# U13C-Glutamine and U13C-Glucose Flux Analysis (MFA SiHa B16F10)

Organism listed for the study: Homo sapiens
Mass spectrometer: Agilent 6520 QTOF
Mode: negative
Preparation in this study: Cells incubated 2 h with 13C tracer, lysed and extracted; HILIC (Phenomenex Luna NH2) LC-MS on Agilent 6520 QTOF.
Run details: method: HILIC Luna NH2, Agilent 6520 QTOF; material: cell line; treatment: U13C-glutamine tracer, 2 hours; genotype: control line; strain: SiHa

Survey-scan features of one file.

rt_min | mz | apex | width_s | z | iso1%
6.54 | 421.181 | 9.5e2 | 15 | - | -
6.55 | 247.042 | 2.8e3 | 52 | - | -
6.55 | 292.072 | 2.4e3 | 70 | - | -
6.55 | 892.602 | 9.9e2 | 39 | - | -
6.55 | 182.050 | 9.2e2 | 7 | - | -
6.57 | 373.168 | 1.4e3 | 6 | - | -
6.57 | 468.158 | 1.3e3 | 20 | - | -
6.57 | 258.922 | 8.9e2 | 7 | - | -
6.59 | 325.033 | 1.0e3 | 46 | - | -
6.59 | 294.076 | 8.9e2 | 11 | - | -
6.60 | 242.171 | 1.9e3 | 9 | - | -
6.60 | 274.054 | 1.2e3 | 32 | - | -
6.60 | 233.045 | 1.1e3 | 50 | - | -
6.62 | 432.145 | 2.4e3 | 76 | - | -
6.62 | 372.069 | 2.2e3 | 19 | - | -
6.62 | 243.082 | 2.0e3 | 89 | - | -
6.64 | 171.131 | 1.6e3 | 6 | - | -
6.64 | 168.045 | 1.1e3 | 14 | - | -
6.64 | 519.112 | 9.7e2 | 48 | - | -
6.67 | 443.130 | 1.7e3 | 62 | - | -
6.67 | 319.108 | 1.5e3 | 7 | - | -
6.67 | 232.923 | 1.1e3 | 38 | - | -
6.69 | 795.559 | 2.1e3 | 39 | 1 | 48
6.70 | 854.572 | 1.2e3 | 17 | - | -
6.72 | 319.104 | 1.9e3 | 49 | - | -
6.72 | 353.085 | 1.2e3 | 22 | - | -
6.72 | 241.074 | 9.8e2 | 15 | - | -
6.74 | 430.062 | 1.9e3 | 63 | - | -
6.74 | 116.962 | 1.6e3 | 85 | - | -
6.74 | 161.044 | 1.5e3 | 46 | - | -
6.74 | 373.175 | 1.4e3 | 10 | - | -
6.74 | 117.070 | 1.0e3 | 15 | - | -
6.74 | 261.057 | 9.4e2 | 31 | - | -
6.75 | 176.982 | 1.3e3 | 85 | - | -
6.75 | 832.527 | 1.1e3 | 12 | 1 | 73
6.77 | 398.119 | 1.3e3 | 44 | - | -
6.77 | 448.304 | 1.1e3 | 30 | - | -
6.77 | 254.961 | 9.1e2 | 5 | - | -
6.80 | 599.500 | 2.7e3 | 40 | 1 | 42
6.80 | 428.109 | 2.0e3 | 65 | - | -
6.80 | 442.133 | 1.3e3 | 32 | - | -
6.80 | 168.041 | 1.0e3 | 18 | - | -
6.82 | 387.177 | 9.0e2 | 10 | - | -
6.84 | 171.100 | 2.5e3 | 62 | - | -
6.84 | 433.147 | 9.1e2 | 33 | - | -
6.85 | 286.099 | 1.1e3 | 17 | - | -
6.87 | 125.002 | 1.4e3 | 25 | - | -
6.87 | 466.177 | 1.2e3 | 7 | - | -
6.87 | 673.480 | 1.2e3 | 46 | - | -
6.90 | 822.576 | 1.7e3 | 58 | - | -
6.90 | 334.141 | 9.6e2 | 29 | - | -
6.90 | 399.107 | 9.3e2 | 34 | - | -
6.92 | 197.021 | 3.0e3 | 75 | - | -
6.92 | 286.102 | 1.5e3 | 6 | - | -
6.92 | 387.167 | 1.1e3 | 24 | - | -
6.95 | 575.484 | 1.5e3 | 19 | - | -
6.95 | 291.099 | 1.3e3 | 72 | - | -
6.95 | 131.073 | 9.1e2 | 15 | - | -
6.95 | 294.075 | 9.0e2 | 14 | - | -
6.97 | 699.496 | 1.4e3 | 67 | - | -
6.99 | 832.514 | 1.4e3 | 28 | - | -
7.00 | 574.481 | 3.1e3 | 41 | - | -
7.02 | 835.529 | 1.4e3 | 12 | - | -
7.02 | 758.563 | 9.1e2 | 35 | - | -
7.04 | 130.051 | 3.0e3 | 71 | - | -
7.04 | 241.072 | 1.0e3 | 11 | - | -
7.05 | 537.507 | 1.6e3 | 30 | 1 | 51
7.05 | 194.938 | 1.4e3 | 88 | - | -
7.05 | 361.134 | 1.2e3 | 9 | - | -
7.07 | 345.127 | 2.3e3 | 18 | - | -
7.07 | 694.271 | 1.6e3 | 42 | - | -
7.07 | 182.069 | 1.4e3 | 18 | - | -
7.07 | 173.099 | 1.2e3 | 15 | - | -
7.07 | 117.064 | 9.0e2 | 16 | - | -
7.09 | 596.525 | 2.7e3 | 31 | - | -
7.09 | 640.223 | 1.3e3 | 53 | - | -
7.09 | 388.816 | 1.2e3 | 54 | - | -
7.10 | 319.099 | 1.6e3 | 14 | - | -
7.10 | 129.055 | 1.3e3 | 76 | - | -
7.10 | 575.482 | 1.1e3 | 15 | - | -
7.10 | 168.042 | 9.8e2 | 14 | - | -
7.10 | 192.987 | 9.3e2 | 23 | - | -
7.10 | 374.062 | 9.0e2 | 38 | - | -
7.12 | 243.082 | 2.0e3 | 29 | - | -
7.12 | 466.167 | 1.3e3 | 15 | - | -
7.12 | 155.946 | 1.2e3 | 99 | - | -
7.14 | 386.817 | 1.0e3 | 86 | - | -
7.14 | 115.075 | 9.5e2 | 40 | - | -
7.15 | 597.527 | 1.1e3 | 31 | 1 | 61
7.15 | 156.947 | 1.0e3 | 25 | - | -
7.17 | 242.172 | 2.7e3 | 32 | - | -
7.17 | 459.152 | 1.8e3 | 54 | - | -
7.17 | 233.045 | 9.2e2 | 47 | - | -
7.19 | 208.070 | 2.2e3 | 131 | - | -
7.19 | 600.234 | 1.9e3 | 68 | - | -
7.20 | 235.180 | 2.5e3 | 79 | - | -
7.20 | 177.041 | 1.7e3 | 114 | - | -
7.20 | 93.034 | 1.7e3 | 54 | - | -
7.20 | 389.307 | 1.3e3 | 159 | - | -
7.22 | 717.527 | 1.8e3 | 47 | - | -
